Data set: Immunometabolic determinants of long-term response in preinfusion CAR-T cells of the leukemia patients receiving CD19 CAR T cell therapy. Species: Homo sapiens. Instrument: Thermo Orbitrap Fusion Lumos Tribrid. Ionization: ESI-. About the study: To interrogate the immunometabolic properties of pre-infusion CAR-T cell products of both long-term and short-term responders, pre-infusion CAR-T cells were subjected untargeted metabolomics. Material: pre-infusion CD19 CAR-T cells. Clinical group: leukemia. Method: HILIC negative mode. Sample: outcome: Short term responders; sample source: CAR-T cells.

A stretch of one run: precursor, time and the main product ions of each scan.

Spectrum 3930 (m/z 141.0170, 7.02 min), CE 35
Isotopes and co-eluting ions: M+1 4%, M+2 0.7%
big peaks, > 30 %: 59.0135

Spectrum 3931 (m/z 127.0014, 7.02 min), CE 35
big peaks, > 30 %: 59.0135

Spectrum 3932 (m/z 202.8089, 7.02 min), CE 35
big peaks, > 30 %: 121.0291,59.0135,77.0544,121.0442
mid-size peaks, 5–30 %: 140.8491

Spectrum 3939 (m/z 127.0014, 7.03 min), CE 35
big peaks, > 30 %: 59.0135,60.0169
mid-size peaks, 5–30 %: 74.0033
small peaks, ≤ 5 %: 85.0592,58.9515,123.9636,91.9751,67.0049

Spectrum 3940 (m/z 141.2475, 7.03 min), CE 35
big peaks, > 30 %: 59.0135

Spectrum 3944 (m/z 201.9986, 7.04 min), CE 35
big peaks, > 30 %: 59.0135,90.9970,120.0564,84.9557,192.2232,61.9879

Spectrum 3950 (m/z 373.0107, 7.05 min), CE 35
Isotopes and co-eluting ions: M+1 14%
big peaks, > 30 %: 127.0009,141.0164
mid-size peaks, 5–30 %: 209.0036
small peaks, ≤ 5 %: 223.0195

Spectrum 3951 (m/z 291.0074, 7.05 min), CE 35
big peaks, > 30 %: 127.0008,59.0135,141.0164

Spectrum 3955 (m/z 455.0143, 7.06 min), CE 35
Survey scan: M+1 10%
big peaks, > 30 %: 127.0008,141.0164
mid-size peaks, 5–30 %: 209.0034,291.0063,223.0192
small peaks, ≤ 5 %: 305.0222

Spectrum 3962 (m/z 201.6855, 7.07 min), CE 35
big peaks, > 30 %: 119.0165,59.0135
mid-size peaks, 5–30 %: 76.9698,118.9691,99.9252,91.1221,57.0204

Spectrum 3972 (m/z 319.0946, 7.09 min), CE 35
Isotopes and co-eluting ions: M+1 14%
big peaks, > 30 %: 237.0910
mid-size peaks, 5–30 %: 79.9570

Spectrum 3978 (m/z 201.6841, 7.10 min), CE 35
big peaks, > 30 %: 119.0166,59.0135
mid-size peaks, 5–30 %: 76.9697,120.0158,61.9879
small peaks, ≤ 5 %: 142.0592,76.8797,69.0331

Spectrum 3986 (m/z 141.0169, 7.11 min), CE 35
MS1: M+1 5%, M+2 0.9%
big peaks, > 30 %: 59.0135

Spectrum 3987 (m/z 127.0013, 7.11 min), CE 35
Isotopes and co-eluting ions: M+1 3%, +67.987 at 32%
big peaks, > 30 %: 59.0135
small peaks, ≤ 5 %: 83.0499

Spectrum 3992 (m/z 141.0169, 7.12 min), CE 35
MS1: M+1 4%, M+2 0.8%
big peaks, > 30 %: 60.0169,59.0136

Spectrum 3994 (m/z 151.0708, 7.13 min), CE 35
big peaks, > 30 %: 88.0667,106.0772,151.0703
mid-size peaks, 5–30 %: 86.0510
small peaks, ≤ 5 %: 136.0163,107.0500,123.0563,59.0136,109.0404

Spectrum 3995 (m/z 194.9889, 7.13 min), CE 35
big peaks, > 30 %: 68.9955,112.9853,101.0017,59.0135
mid-size peaks, 5–30 %: 176.9288
small peaks, ≤ 5 %: 76.9699

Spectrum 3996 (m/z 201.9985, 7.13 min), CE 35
big peaks, > 30 %: 178.2914,120.0160,69.8120,149.6087,149.6195,121.5174,120.0203,149.6302,91.4203,114.6922

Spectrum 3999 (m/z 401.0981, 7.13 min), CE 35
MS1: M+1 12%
big peaks, > 30 %: 237.0910
mid-size peaks, 5–30 %: 319.0940
small peaks, ≤ 5 %: 79.9572

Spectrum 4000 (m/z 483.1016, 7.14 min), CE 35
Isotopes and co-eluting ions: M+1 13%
big peaks, > 30 %: 237.0909
mid-size peaks, 5–30 %: 319.0938
small peaks, ≤ 5 %: 141.0167

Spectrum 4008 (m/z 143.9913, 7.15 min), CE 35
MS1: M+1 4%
big peaks, > 30 %: 61.9880

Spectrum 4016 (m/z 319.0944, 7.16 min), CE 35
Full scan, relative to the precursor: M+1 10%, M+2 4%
big peaks, > 30 %: 237.0910
mid-size peaks, 5–30 %: 79.9573

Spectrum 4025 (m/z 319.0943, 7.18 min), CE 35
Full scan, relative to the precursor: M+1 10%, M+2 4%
big peaks, > 30 %: 238.0943
mid-size peaks, 5–30 %: 237.0914,79.9571

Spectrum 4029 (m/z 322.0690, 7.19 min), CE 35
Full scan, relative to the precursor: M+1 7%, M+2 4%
big peaks, > 30 %: 237.0908
mid-size peaks, 5–30 %: 61.9881,322.0686,79.9571
small peaks, ≤ 5 %: 240.0901,106.9806

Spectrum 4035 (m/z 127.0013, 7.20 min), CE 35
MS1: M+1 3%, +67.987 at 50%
big peaks, > 30 %: 59.0135
small peaks, ≤ 5 %: 83.0500

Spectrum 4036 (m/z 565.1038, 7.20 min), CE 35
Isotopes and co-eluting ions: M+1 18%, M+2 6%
big peaks, > 30 %: 237.0908,319.0938
mid-size peaks, 5–30 %: 141.0165
small peaks, ≤ 5 %: 401.0966

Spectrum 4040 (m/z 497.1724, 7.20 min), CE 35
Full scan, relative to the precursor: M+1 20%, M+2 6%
big peaks, > 30 %: 237.0910
mid-size peaks, 5–30 %: 497.1711

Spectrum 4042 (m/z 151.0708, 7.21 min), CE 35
big peaks, > 30 %: 88.0666,106.0772,151.0703,86.0510
small peaks, ≤ 5 %: 133.0598

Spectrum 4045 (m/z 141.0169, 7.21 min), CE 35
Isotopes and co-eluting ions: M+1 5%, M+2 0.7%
big peaks, > 30 %: 59.0135

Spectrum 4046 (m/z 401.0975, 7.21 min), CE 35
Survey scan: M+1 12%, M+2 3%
big peaks, > 30 %: 237.0908
mid-size peaks, 5–30 %: 319.0939
small peaks, ≤ 5 %: 79.9571

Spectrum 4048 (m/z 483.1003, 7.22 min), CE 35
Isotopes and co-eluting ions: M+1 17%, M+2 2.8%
big peaks, > 30 %: 237.0906
mid-size peaks, 5–30 %: 319.0936
small peaks, ≤ 5 %: 141.0164

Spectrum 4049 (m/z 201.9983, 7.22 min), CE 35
big peaks, > 30 %: 59.0136,61.9881,72.9978,81.8771,96.8916,164.1293

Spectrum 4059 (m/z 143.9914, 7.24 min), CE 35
big peaks, > 30 %: 61.9881

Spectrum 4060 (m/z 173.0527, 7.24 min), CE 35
big peaks, > 30 %: 154.9470
mid-size peaks, 5–30 %: 76.9697,173.0522
small peaks, ≤ 5 %: 146.0697

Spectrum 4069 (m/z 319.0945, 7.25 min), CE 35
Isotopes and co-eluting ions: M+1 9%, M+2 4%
big peaks, > 30 %: 237.0911
mid-size peaks, 5–30 %: 79.9573

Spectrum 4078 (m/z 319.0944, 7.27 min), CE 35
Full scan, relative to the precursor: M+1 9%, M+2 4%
big peaks, > 30 %: 238.0944
mid-size peaks, 5–30 %: 237.0914,79.9571

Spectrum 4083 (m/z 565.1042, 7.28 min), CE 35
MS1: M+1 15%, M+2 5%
big peaks, > 30 %: 237.0911,319.0940
mid-size peaks, 5–30 %: 141.0167
small peaks, ≤ 5 %: 401.0964

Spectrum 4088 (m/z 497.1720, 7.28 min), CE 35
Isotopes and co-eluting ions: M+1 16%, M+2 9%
big peaks, > 30 %: 237.0910,497.1708

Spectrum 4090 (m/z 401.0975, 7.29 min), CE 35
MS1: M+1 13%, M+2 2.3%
big peaks, > 30 %: 237.0908
mid-size peaks, 5–30 %: 319.0939
small peaks, ≤ 5 %: 79.9571

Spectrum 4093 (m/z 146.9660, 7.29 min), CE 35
big peaks, > 30 %: 61.9881

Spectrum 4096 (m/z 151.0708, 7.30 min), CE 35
big peaks, > 30 %: 88.0666,106.0772,151.0702,86.0510
small peaks, ≤ 5 %: 107.0499,136.0160,59.0135,133.0599,123.0556,109.0404

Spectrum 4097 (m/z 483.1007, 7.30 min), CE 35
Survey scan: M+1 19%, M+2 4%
big peaks, > 30 %: 237.0909
mid-size peaks, 5–30 %: 319.0939
small peaks, ≤ 5 %: 141.0166

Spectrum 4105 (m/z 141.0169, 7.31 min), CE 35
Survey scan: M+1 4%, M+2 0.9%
big peaks, > 30 %: 59.0135

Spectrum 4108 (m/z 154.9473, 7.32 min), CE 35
big peaks, > 30 %: 59.0136
mid-size peaks, 5–30 %: 154.9473
small peaks, ≤ 5 %: 76.9698

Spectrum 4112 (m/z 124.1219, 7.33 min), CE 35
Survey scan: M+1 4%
big peaks, > 30 %: 124.1215
mid-size peaks, 5–30 %: 79.9570,94.0294,66.0345
small peaks, ≤ 5 %: 96.0455

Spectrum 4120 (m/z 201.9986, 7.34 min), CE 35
big peaks, > 30 %: 61.9881,59.0135,117.0192,99.9257,171.1768,181.8513,141.9356,67.9606,88.0714,121.0224

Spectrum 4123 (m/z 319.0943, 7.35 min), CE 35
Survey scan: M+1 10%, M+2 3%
big peaks, > 30 %: 237.0907
mid-size peaks, 5–30 %: 79.9570

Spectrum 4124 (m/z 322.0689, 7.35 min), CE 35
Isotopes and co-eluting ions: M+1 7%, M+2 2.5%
big peaks, > 30 %: 237.0910
mid-size peaks, 5–30 %: 61.9882,322.0685,79.9573

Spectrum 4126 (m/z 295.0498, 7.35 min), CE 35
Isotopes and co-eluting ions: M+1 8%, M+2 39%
big peaks, > 30 %: 237.0910
mid-size peaks, 5–30 %: 295.0496,79.9571
small peaks, ≤ 5 %: 276.8771,251.1066

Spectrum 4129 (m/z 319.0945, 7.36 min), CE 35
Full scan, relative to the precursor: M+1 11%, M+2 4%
big peaks, > 30 %: 238.0943
mid-size peaks, 5–30 %: 237.0914,79.9571

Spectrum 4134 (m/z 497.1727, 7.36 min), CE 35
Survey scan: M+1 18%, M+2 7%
big peaks, > 30 %: 237.0909
mid-size peaks, 5–30 %: 497.1709

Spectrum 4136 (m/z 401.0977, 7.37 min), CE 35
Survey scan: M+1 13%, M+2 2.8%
big peaks, > 30 %: 237.0911
mid-size peaks, 5–30 %: 319.0942
small peaks, ≤ 5 %: 79.9573

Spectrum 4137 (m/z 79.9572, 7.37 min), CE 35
big peaks, > 30 %: 79.9570
mid-size peaks, 5–30 %: 50.7151,54.1996,61.7890,54.6200,78.0956,62.3868

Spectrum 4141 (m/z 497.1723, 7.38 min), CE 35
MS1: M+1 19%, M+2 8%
big peaks, > 30 %: 237.0911,238.0940
small peaks, ≤ 5 %: 79.9572

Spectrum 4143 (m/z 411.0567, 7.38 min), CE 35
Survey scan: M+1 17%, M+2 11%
big peaks, > 30 %: 237.0910
small peaks, ≤ 5 %: 79.9571

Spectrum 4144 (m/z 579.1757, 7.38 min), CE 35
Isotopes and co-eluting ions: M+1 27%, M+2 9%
big peaks, > 30 %: 237.0909,497.1711
mid-size peaks, 5–30 %: 319.0940
small peaks, ≤ 5 %: 496.9756,414.8318

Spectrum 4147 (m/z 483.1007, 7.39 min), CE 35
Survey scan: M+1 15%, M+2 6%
big peaks, > 30 %: 237.0910
mid-size peaks, 5–30 %: 319.0940
small peaks, ≤ 5 %: 141.0167

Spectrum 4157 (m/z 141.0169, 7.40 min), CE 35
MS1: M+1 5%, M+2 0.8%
big peaks, > 30 %: 59.0136

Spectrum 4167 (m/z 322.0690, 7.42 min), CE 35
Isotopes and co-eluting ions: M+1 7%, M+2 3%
big peaks, > 30 %: 237.0909
mid-size peaks, 5–30 %: 61.9880,322.0686,79.9570

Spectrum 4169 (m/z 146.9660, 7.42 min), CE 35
big peaks, > 30 %: 61.9880

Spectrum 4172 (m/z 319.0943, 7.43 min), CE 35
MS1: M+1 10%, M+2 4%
big peaks, > 30 %: 237.0910
mid-size peaks, 5–30 %: 79.9571

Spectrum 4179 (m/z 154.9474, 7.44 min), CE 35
big peaks, > 30 %: 59.0135
mid-size peaks, 5–30 %: 154.9472
small peaks, ≤ 5 %: 76.9698

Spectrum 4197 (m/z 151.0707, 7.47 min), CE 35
big peaks, > 30 %: 106.0772,88.0666,151.0702
mid-size peaks, 5–30 %: 86.0510,136.0162,107.0501
small peaks, ≤ 5 %: 59.0136,123.0563,123.0447,108.0089,91.0185,52.9053

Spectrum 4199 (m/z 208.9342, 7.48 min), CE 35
big peaks, > 30 %: 68.9955,59.0135,112.9852,154.9472,142.9922,92.9954
mid-size peaks, 5–30 %: 127.0009,84.0270,160.1830

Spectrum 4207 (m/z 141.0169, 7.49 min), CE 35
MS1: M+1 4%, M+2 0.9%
big peaks, > 30 %: 59.0135

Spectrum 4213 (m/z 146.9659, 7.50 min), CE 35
big peaks, > 30 %: 61.9880

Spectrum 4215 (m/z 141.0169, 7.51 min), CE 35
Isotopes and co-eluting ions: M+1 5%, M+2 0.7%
big peaks, > 30 %: 59.0135,60.0168
mid-size peaks, 5–30 %: 115.0296
small peaks, ≤ 5 %: 59.9849

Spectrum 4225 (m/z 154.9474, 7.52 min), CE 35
big peaks, > 30 %: 59.0135
mid-size peaks, 5–30 %: 154.9472
small peaks, ≤ 5 %: 76.9698

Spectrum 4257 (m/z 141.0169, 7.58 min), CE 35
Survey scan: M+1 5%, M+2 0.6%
big peaks, > 30 %: 59.0135

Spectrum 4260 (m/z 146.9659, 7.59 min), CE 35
big peaks, > 30 %: 61.9880

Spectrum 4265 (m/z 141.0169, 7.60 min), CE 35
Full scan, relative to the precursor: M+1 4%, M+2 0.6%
big peaks, > 30 %: 59.0135,60.0169
mid-size peaks, 5–30 %: 115.0298
small peaks, ≤ 5 %: 59.9850

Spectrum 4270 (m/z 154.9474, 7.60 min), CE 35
big peaks, > 30 %: 59.0135
mid-size peaks, 5–30 %: 154.9472

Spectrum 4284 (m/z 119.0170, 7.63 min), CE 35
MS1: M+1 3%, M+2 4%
big peaks, > 30 %: 59.0136,61.0178,77.0544
mid-size peaks, 5–30 %: 60.0169,92.0265
small peaks, ≤ 5 %: 78.9666,102.0274,93.0343

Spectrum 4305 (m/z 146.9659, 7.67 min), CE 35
big peaks, > 30 %: 61.9880
